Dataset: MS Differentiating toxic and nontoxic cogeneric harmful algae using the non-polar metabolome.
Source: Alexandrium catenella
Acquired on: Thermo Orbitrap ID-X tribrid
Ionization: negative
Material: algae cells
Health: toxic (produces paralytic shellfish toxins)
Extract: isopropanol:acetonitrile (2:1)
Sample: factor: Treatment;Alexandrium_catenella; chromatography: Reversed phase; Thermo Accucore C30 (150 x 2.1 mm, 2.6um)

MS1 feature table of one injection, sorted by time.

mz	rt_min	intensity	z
897.504	2.95	1.1e5	-
1162.920	2.95	9.4e4	-
487.020	2.95	8.7e4	-
226.995	2.95	8.0e4	-
299.099	2.95	2.3e5	-
772.491	2.95	2.1e5	-
781.752	2.95	1.8e5	-
1212.917	2.95	1.6e5	-
159.975	2.95	1.4e5	-
355.285	2.95	1.3e5	-
770.543	2.95	1.3e5	1
1262.913	2.95	1.2e5	-
1099.568	2.95	1.1e5	1
874.569	2.95	1.1e5	-
358.994	2.95	9.5e4	-
623.452	2.95	8.1e4	-
323.013	2.95	7.9e4	-
764.532	2.96	3.9e5	1
794.488	2.96	3.1e5	1
527.353	2.96	3.0e5	-
403.346	2.96	2.2e5	1
465.432	2.96	2.2e5	1
670.482	2.96	1.7e5	-
894.551	2.96	1.5e5	1
778.457	2.96	1.5e5	1
291.008	2.96	1.4e5	-
481.363	2.96	1.3e5	-
405.017	2.96	9.9e4	-
712.501	2.96	9.6e4	-
244.986	2.96	8.9e4	-
368.999	2.96	8.0e4	-
1255.671	2.97	2.8e5	1
867.493	2.97	2.7e5	1
748.498	2.97	1.7e5	-
850.569	2.97	1.2e5	-
732.467	2.97	9.9e4	-
664.479	2.98	2.4e5	1
853.579	2.98	1.4e5	1
611.500	2.98	1.2e5	-
192.989	2.98	1.1e5	-
667.396	2.98	1.0e5	-
769.465	2.98	9.8e4	-
873.709	2.98	8.8e4	-
668.511	2.98	8.0e4	-
856.485	2.99	3.8e5	1
644.474	2.99	1.2e5	-
495.443	2.99	1.1e5	-
942.419	2.99	8.1e4	-
827.496	2.99	8.1e4	-
618.458	3.00	3.6e5	1
793.490	3.00	2.9e5	-
696.506	3.00	2.2e5	1
846.461	3.00	1.5e5	-
832.615	3.00	1.5e5	-
1587.989	3.00	1.2e5	1
301.217	3.00	1.1e5	-
796.558	3.00	9.8e4	-
881.509	3.00	9.7e4	1
894.501	3.00	9.2e4	-
695.510	3.01	3.3e5	1
173.436	3.01	2.5e5	-
1631.981	3.01	2.0e5	1
170.833	3.01	1.9e5	-
865.492	3.01	1.7e5	1
1701.979	3.01	1.6e5	-
939.421	3.01	1.3e5	-
168.836	3.01	1.2e5	-
816.555	3.01	9.9e4	-
461.364	3.01	9.8e4	-
172.830	3.01	9.5e4	-
828.518	3.02	1.7e5	1
346.177	3.02	1.7e5	-
954.332	3.02	1.6e5	-
941.516	3.02	1.3e5	-
535.475	3.02	9.6e4	-
435.007	3.02	9.4e4	-
689.463	3.03	4.0e5	1
773.500	3.03	2.2e5	1
851.495	3.03	1.8e5	-
1398.960	3.04	4.0e5	1
1475.912	3.04	3.3e5	1
1675.975	3.04	2.7e5	1
1018.640	3.04	2.0e5	1
1005.502	3.04	1.6e5	1
201.802	3.04	1.2e5	-
1765.952	3.04	9.6e4	-
350.988	3.04	8.9e4	-
1051.255	3.05	2.5e5	1
1342.921	3.05	2.1e5	1
517.267	3.05	1.8e5	-
1771.112	3.05	1.6e5	1
162.839	3.05	1.3e5	-
643.388	3.05	7.7e4	-
1005.580	3.06	4.1e5	1
805.439	3.06	3.5e5	1
1669.071	3.06	2.3e5	1
608.463	3.06	1.1e5	-
1312.910	3.06	9.9e4	-
672.449	3.06	9.9e4	-
358.994	3.06	9.5e4	-
1044.604	3.06	8.7e4	-
417.017	3.06	8.0e4	-
802.548	3.07	2.1e5	1
764.436	3.07	1.8e5	1
231.932	3.07	1.4e5	-
837.585	3.07	1.3e5	1
842.564	3.07	1.0e5	-
785.485	3.07	8.8e4	-
924.642	3.07	8.2e4	-
792.473	3.08	4.8e5	1
668.466	3.08	4.3e5	1
926.658	3.08	1.6e5	-
1438.998	3.08	1.3e5	1
1265.982	3.08	1.1e5	-
351.008	3.08	8.2e4	-
816.481	3.09	4.5e5	1
383.189	3.09	3.3e5	-
648.484	3.09	2.5e5	1
704.495	3.09	2.2e5	1
1534.970	3.09	2.1e5	-
814.530	3.09	2.1e5	1
632.489	3.09	1.9e5	-
1448.088	3.09	1.4e5	1
502.355	3.09	1.3e5	-
725.439	3.09	1.2e5	-
487.020	3.09	1.1e5	-
437.023	3.09	1.1e5	-
804.481	3.09	1.0e5	-
673.409	3.09	1.0e5	1
979.544	3.09	1.0e5	-
663.447	3.09	1.0e5	-
505.011	3.09	1.0e5	-
401.005	3.09	8.6e4	-
369.035	3.09	8.4e4	-
695.428	3.09	8.4e4	-
418.996	3.09	8.2e4	-
213.015	3.09	8.2e4	-
1543.056	3.10	4.6e5	1
858.501	3.10	2.1e5	1
1400.975	3.10	2.0e5	1
669.404	3.11	4.9e5	1
760.454	3.11	2.7e5	1
700.492	3.11	2.0e5	1
973.514	3.11	2.0e5	-
283.265	3.11	1.9e5	-
1578.130	3.11	1.9e5	1
896.517	3.11	1.4e5	-
866.556	3.11	1.3e5	1
795.506	3.11	1.1e5	1
848.502	3.11	9.3e4	-
1253.774	3.12	2.2e5	1
788.486	3.12	2.0e5	-
941.505	3.12	1.7e5	1
750.514	3.12	1.5e5	1
708.542	3.12	1.4e5	-
259.002	3.12	1.2e5	-
636.521	3.12	1.2e5	-
991.501	3.12	1.1e5	-
1587.061	3.12	1.0e5	1
433.012	3.12	9.8e4	-
655.421	3.12	9.1e4	-
867.508	3.12	8.8e4	-
685.444	3.12	8.6e4	-
776.485	3.12	8.4e4	-
579.027	3.12	7.7e4	-
696.542	3.13	3.4e5	1
944.572	3.13	1.4e5	1
419.032	3.13	1.1e5	-
471.400	3.13	1.0e5	-
1708.173	3.13	8.8e4	-
1609.998	3.14	1.7e5	1
644.474	3.14	1.5e5	-
834.484	3.14	1.2e5	-
897.521	3.14	1.2e5	-
440.998	3.14	8.1e4	-
533.043	3.14	7.7e4	-
853.511	3.15	2.2e5	1
846.504	3.15	1.1e5	1
538.376	3.15	8.2e4	-
699.459	3.15	8.1e4	-
593.405	3.16	4.5e5	1
1055.595	3.16	3.4e5	1
763.389	3.16	2.6e5	1
598.432	3.16	1.0e5	-
703.456	3.16	8.3e4	-
741.471	3.16	8.1e4	-
869.506	3.16	8.1e4	1
283.001	3.16	7.7e4	-
1559.981	3.17	3.4e5	1
939.530	3.17	3.0e5	1
881.470	3.17	1.5e5	1
455.354	3.17	1.3e5	-
789.495	3.17	1.3e5	-
776.553	3.17	1.2e5	1
982.663	3.17	8.4e4	-
519.027	3.17	8.4e4	-
694.490	3.17	8.1e4	-
680.511	3.18	3.5e5	1
409.311	3.18	3.2e5	1
879.503	3.18	2.7e5	1
1527.942	3.18	1.8e5	1
673.468	3.18	1.5e5	1
1117.617	3.18	1.3e5	1
1413.695	3.18	1.3e5	1
1595.054	3.18	1.3e5	-
769.464	3.18	1.1e5	1
1062.926	3.18	1.1e5	-
1577.958	3.18	1.0e5	-
686.477	3.18	9.1e4	-
985.519	3.18	8.8e4	-
826.569	3.18	7.8e4	-
831.455	3.18	4.2e5	1
692.422	3.18	3.5e5	-
635.464	3.18	3.1e5	1
955.564	3.18	2.8e5	1
863.499	3.18	2.5e5	1
595.411	3.18	2.0e5	1
485.433	3.18	1.4e5	-
711.505	3.18	1.2e5	1
761.406	3.18	9.7e4	-
1009.588	3.18	9.1e4	1
639.382	3.18	9.0e4	-
662.500	3.18	8.3e4	-
580.214	3.18	8.1e4	-
1143.633	3.19	4.1e5	1
574.451	3.19	2.5e5	1
666.495	3.19	1.5e5	1
807.482	3.19	1.5e5	-
914.579	3.19	1.2e5	1
1535.982	3.19	1.1e5	-
859.569	3.19	9.8e4	-
577.483	3.19	9.2e4	-
791.495	3.19	8.8e4	-
931.489	3.19	8.4e4	-
1466.973	3.19	7.8e4	-
247.000	3.19	7.7e4	-
885.499	3.20	2.6e5	1
239.060	3.20	1.6e5	-
858.574	3.20	1.4e5	1
1635.064	3.21	2.1e5	1
387.026	3.21	1.0e5	-
874.605	3.21	9.0e4	-
856.564	3.21	8.9e4	1
815.551	3.21	7.7e4	-
1065.271	3.22	2.4e5	1
1689.110	3.22	1.3e5	1
906.567	3.23	3.7e5	1
1856.182	3.23	1.0e5	1
505.333	3.24	1.7e5	1
837.516	3.24	1.4e5	1
1803.164	3.24	9.0e4	1
459.327	3.25	3.0e5	1
1490.074	3.25	2.0e5	1
857.565	3.25	8.0e4	1
625.516	3.26	1.9e5	1
833.553	3.26	1.7e5	1
772.558	3.26	1.6e5	1
819.538	3.26	1.1e5	1
609.427	3.26	8.1e4	1
743.510	3.26	7.8e4	1
815.507	3.27	1.0e5	-
1390.044	3.28	2.7e5	1
791.552	3.28	1.8e5	-
809.963	3.28	1.1e5	-
823.245	3.28	1.1e5	-
818.496	3.28	9.9e4	-
772.491	3.28	9.4e4	-
756.527	3.30	1.0e5	-
790.548	3.30	4.6e5	-
756.542	3.30	3.1e5	1
688.456	3.30	1.0e5	-
1488.099	3.31	1.3e5	1
760.558	3.31	1.2e5	1
1656.117	3.31	9.2e4	1
1561.049	3.32	1.5e5	1
1695.131	3.33	1.8e5	-
469.030	3.33	9.2e4	-
1694.127	3.33	9.0e4	-
250.995	3.33	8.4e4	-
860.590	3.34	1.4e5	-
549.433	3.34	1.4e5	1
803.544	3.34	9.2e4	-
583.038	3.34	9.1e4	-
849.549	3.34	9.0e4	-
623.464	3.35	1.3e5	1
423.007	3.35	1.1e5	-
634.505	3.35	9.2e4	-
717.471	3.36	4.9e5	1
646.490	3.36	4.5e5	1
767.495	3.36	4.4e5	1
625.422	3.36	3.7e5	1
843.527	3.36	3.4e5	1
748.498	3.36	1.5e5	-
724.573	3.36	1.1e5	-
276.992	3.36	9.6e4	-
1559.066	3.37	1.4e5	1
734.498	3.37	1.0e5	-
465.018	3.37	8.8e4	-
315.007	3.37	8.4e4	-
985.519	3.37	8.2e4	1
890.600	3.37	7.8e4	-
667.479	3.38	3.2e5	1
1001.514	3.38	2.0e5	1
710.558	3.38	8.1e4	-
670.482	3.38	8.0e4	1
791.543	3.39	1.4e5	1
822.529	3.39	1.3e5	1
643.479	3.39	1.2e5	-
855.488	3.40	4.0e5	1
458.397	3.40	3.2e5	1
847.569	3.40	2.4e5	1
568.494	3.40	1.4e5	-
1016.550	3.40	1.2e5	1
1576.007	3.40	1.1e5	1
1183.909	3.41	3.5e5	1
687.469	3.41	2.9e5	1
159.975	3.41	2.6e5	-
790.524	3.41	2.4e5	1
718.466	3.41	1.7e5	-
1006.578	3.41	1.6e5	-
817.511	3.41	1.5e5	-
308.998	3.41	1.4e5	-
293.176	3.41	1.4e5	-
579.416	3.41	1.3e5	-
323.013	3.41	1.2e5	-
156.981	3.41	1.2e5	-
204.989	3.41	1.0e5	-
725.500	3.41	9.1e4	-
1625.054	3.41	8.3e4	-
831.538	3.41	8.3e4	-
993.664	3.41	7.9e4	-
686.477	3.41	7.8e4	-
651.484	3.42	4.3e5	1
792.563	3.42	3.5e5	1
949.535	3.42	3.5e5	1
595.505	3.42	1.6e5	-
259.002	3.42	1.3e5	-
798.574	3.42	1.1e5	-
1009.588	3.42	1.1e5	1
209.004	3.42	1.0e5	-
965.565	3.42	9.0e4	-
320.998	3.42	8.2e4	-
555.007	3.42	7.6e4	-
509.395	3.42	4.7e5	1
861.585	3.42	2.0e5	1
732.503	3.42	2.0e5	-
226.995	3.42	1.3e5	-
878.600	3.42	1.2e5	1
614.446	3.42	1.2e5	-
192.989	3.42	1.1e5	-
846.528	3.42	1.1e5	-
956.596	3.42	1.0e5	-
1193.719	3.42	1.0e5	1
971.554	3.42	9.9e4	1
241.011	3.42	9.7e4	-
273.017	3.42	9.1e4	-
337.029	3.42	8.9e4	-
573.419	3.42	8.3e4	-
473.005	3.42	7.9e4	-
417.017	3.42	7.8e4	-
639.531	3.43	3.5e5	1
654.487	3.43	2.7e5	1
822.537	3.43	1.8e5	1
778.493	3.43	1.8e5	-
533.389	3.43	1.4e5	-
982.663	3.43	1.1e5	1
596.508	3.43	1.0e5	-
824.590	3.43	9.5e4	1
300.992	3.43	8.7e4	-
507.479	3.44	1.9e5	1
792.526	3.44	1.5e5	1
769.562	3.44	1.1e5	-
868.595	3.44	1.0e5	1
194.989	3.44	8.6e4	-
813.516	3.45	3.6e5	1
197.808	3.45	3.5e5	-
195.811	3.45	2.9e5	-
168.836	3.45	8.3e4	-
1161.892	3.46	3.2e5	1
835.569	3.46	3.1e5	1
821.554	3.46	2.4e5	1
1553.957	3.46	1.5e5	1
875.565	3.46	8.5e4	-
1145.649	3.46	8.1e4	-
1538.052	3.47	1.8e5	1
1015.529	3.47	1.6e5	-
1614.028	3.47	1.4e5	1
760.514	3.47	1.1e5	-
748.514	3.48	4.8e5	1
814.484	3.48	1.9e5	-
809.490	3.48	1.7e5	1
1145.683	3.48	1.6e5	1
763.468	3.48	1.4e5	-
793.476	3.48	1.2e5	1
743.488	3.48	1.1e5	-
1732.039	3.49	3.1e5	1
771.546	3.49	2.4e5	-
759.491	3.49	2.3e5	-
812.485	3.49	1.8e5	-
777.250	3.49	1.2e5	-
